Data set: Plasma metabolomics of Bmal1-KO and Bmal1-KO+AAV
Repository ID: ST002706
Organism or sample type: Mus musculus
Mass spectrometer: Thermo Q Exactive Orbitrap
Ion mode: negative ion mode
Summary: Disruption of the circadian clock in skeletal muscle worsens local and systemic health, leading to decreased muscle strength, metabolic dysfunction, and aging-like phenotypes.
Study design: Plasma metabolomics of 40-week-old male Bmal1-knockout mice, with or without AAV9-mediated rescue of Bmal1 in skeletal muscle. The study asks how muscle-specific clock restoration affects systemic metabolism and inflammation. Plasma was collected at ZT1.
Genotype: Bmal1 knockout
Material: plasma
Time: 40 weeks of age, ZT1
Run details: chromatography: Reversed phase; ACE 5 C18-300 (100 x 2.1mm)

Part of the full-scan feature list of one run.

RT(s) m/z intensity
166 171.041 2.8e5
167 255.989 1.4e5
167 300.016 9.5e4
168 190.072 1.3e5
168 192.981 9.4e4
169 185.056 1.4e5
170 201.038 2.3e5
170 224.999 1.0e5
170 158.925 2.0e5
170 146.983 9.6e4
171 174.002 1.0e5
171 141.019 1.0e5
172 292.140 5.0e5
172 202.108 2.0e5
172 360.127 1.1e5
173 96.969 1.6e5
173 225.017 6.3e5
173 214.988 2.6e5
173 242.943 1.1e5
174 137.035 3.3e5
174 194.049 3.4e5
174 222.044 1.3e5
176 147.066 3.3e5
178 175.025 4.1e5
179 96.960 1.6e5
180 90.027 2.3e5
180 146.961 1.1e5
180 327.024 1.9e5
181 347.109 1.9e5
181 379.037 7.8e5
181 200.056 4.8e5
181 110.024 2.3e5
181 342.986 2.0e5
181 305.063 1.1e5
181 331.078 2.9e5
181 319.077 2.1e5
181 341.040 1.5e5
181 333.057 5.9e5
181 306.057 4.2e5
181 487.131 2.2e5
